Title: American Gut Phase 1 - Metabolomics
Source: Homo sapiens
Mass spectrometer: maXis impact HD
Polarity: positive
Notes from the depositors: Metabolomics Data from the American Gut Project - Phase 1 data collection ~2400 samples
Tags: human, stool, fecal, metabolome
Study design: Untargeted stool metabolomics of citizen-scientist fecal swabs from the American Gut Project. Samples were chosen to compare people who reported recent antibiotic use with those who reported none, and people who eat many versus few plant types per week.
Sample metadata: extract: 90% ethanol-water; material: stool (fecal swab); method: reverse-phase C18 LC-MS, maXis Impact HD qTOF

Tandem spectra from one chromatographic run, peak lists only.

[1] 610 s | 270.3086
above 50% of base peak: [231.137 230.136 211.120 203.145 148.089 85.101]
20-50%: [247.047 227.162 135.005 134.984 123.057]

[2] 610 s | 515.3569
above 50% of base peak: [515.352]
5-20%: [513.515 513.395 513.203 512.488 509.105 478.906 469.316 467.439 457.357 457.325 444.907 378.911 373.205 285.140 283.265 265.266 223.084 165.091 162.998 145.103 137.092]

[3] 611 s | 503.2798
above 50% of base peak: [503.282]
20-50%: [501.383]
5-20%: [501.430 501.329 473.393 458.273 457.274 445.246 437.182 435.164 412.273 394.183 386.840 327.208 298.959 226.957 211.086 210.082 209.043 197.070 164.996 162.066 147.022]
below 5%: [488.339]

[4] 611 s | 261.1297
above 50% of base peak: [261.133]
5-20%: [221.151 175.062]
below 5%: [259.283 244.172 189.080 157.102 150.090 148.073 90.973]

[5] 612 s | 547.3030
above 50% of base peak: [479.325]
20-50%: [545.363 480.333]
5-20%: [545.462 544.795 544.465 527.400 520.355 516.520 489.366 482.961 463.002 432.012 417.372 405.205 379.285 340.977 311.135 278.251 264.272 239.056 154.964]
below 5%: [534.498 480.978 381.015 176.072 140.973]

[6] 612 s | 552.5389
above 50% of base peak: [534.518 264.266]
20-50%: [278.291 265.276]
5-20%: [550.629 550.481 549.475 536.530 535.506 518.802 516.526 509.349 482.987 469.980 433.249 427.369 404.335 402.190 390.309 371.097 351.243 343.224 296.298 286.307 282.284 279.284 275.105 274.102 254.285 235.160 226.950 223.066 203.039 157.117 147.119 122.104]

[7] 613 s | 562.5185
above 50% of base peak: [562.515 559.377]
5-20%: [560.866 560.524 560.491 560.385 559.527 526.518 521.257 293.129 282.251 128.153 125.083 95.088]
below 5%: [559.278 516.232 515.331 514.377 495.318 459.143 457.286 457.247 445.249 438.206 435.090 360.971 311.316 284.288 282.297 268.304 265.277 242.925 165.092 158.966 124.083 101.066]

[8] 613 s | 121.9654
above 50% of base peak: [121.966]
5-20%: [83.060]

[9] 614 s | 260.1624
above 50% of base peak: [260.166]
5-20%: [213.014 206.120 176.066 175.064 172.082 148.017 90.977 85.103]

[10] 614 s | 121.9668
above 50% of base peak: [121.966]
below 5%: [105.042]

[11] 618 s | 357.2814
above 50% of base peak: [357.278]
20-50%: [229.193 95.089]
5-20%: [319.893 275.201 249.178 229.168 224.173 219.979 185.134 183.114 163.150 161.130 121.104 111.039]

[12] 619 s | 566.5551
above 50% of base peak: [566.553]
20-50%: [550.549 549.534 548.541 284.300]
5-20%: [564.619 564.501 563.506 563.380 546.524 531.528 518.809 359.326 310.304 302.316 300.297 286.094 283.283 256.262 254.279 191.141 177.175]
below 5%: [564.541 550.027 533.330 530.565 504.323 443.214 265.098 263.234]

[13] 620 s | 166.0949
above 50% of base peak: [124.086]
5-20%: [149.086 148.085 125.082]

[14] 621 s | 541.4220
above 50% of base peak: [541.421 287.198]
5-20%: [539.839 539.486 539.296 539.257 538.424 538.376 522.523 522.259 358.314 302.316 300.199 299.191 285.300 285.177 284.298 264.269 221.200 168.045 165.090 101.058]
below 5%: [539.456 539.415 529.386 522.619 500.436 498.965 479.317 425.364 418.212 349.106 328.966 286.126 270.287 184.109]

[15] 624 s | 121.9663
above 50% of base peak: [121.967]
below 5%: [103.196]

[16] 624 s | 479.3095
above 50% of base peak: [311.139]
20-50%: [477.401 473.967 471.821 462.353 361.238 283.170 273.177 233.025 195.099 98.983]

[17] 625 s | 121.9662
above 50% of base peak: [121.965]
below 5%: [98.934]

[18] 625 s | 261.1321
above 50% of base peak: [261.131]
5-20%: [175.062 145.044 133.054]

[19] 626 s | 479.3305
above 50% of base peak: [479.326]
5-20%: [477.385 477.316]
below 5%: [477.139 436.891 435.364 432.355 387.345 360.217 359.978 283.271 226.951 185.895 167.075 162.906 130.062 87.043]

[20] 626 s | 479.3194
above 50% of base peak: [479.325]
5-20%: [345.238 311.136 124.937]
below 5%: [477.238 421.837 414.110 411.996 385.252 364.992 363.301 343.224 312.138 310.306 301.198 241.212 178.131 167.064 107.962 98.982 85.027]

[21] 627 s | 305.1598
above 50% of base peak: [305.157]
5-20%: [303.145 191.013 113.066 91.053]
below 5%: [210.983]

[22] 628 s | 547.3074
above 50% of base peak: [479.325]
20-50%: [545.360 480.319]
5-20%: [547.311 545.405 544.512 544.449 544.384 480.243 479.241 268.151 232.989]
below 5%: [526.425 476.908 436.396 350.969 276.099 231.191]

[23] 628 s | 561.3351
above 50% of base peak: [559.512 559.386]
5-20%: [558.981 558.833 558.438 552.743 546.516 545.499 544.423 544.258 516.327 515.310 479.327 401.703 327.336 282.279 280.154 236.093 226.951 216.915 189.162 182.891 175.037 126.089]
below 5%: [263.237 123.038]

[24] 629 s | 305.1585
above 50% of base peak: [305.157]
5-20%: [303.178 212.236 190.019]
below 5%: [303.308 303.151 265.131 260.110 258.951 217.933 170.033 168.040 158.970 113.060 104.008 91.052 87.974]

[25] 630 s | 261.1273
above 50% of base peak: [261.130]
5-20%: [225.147 218.144 206.017 190.077 188.067 177.126 175.066 158.961 154.880 91.979 90.982]
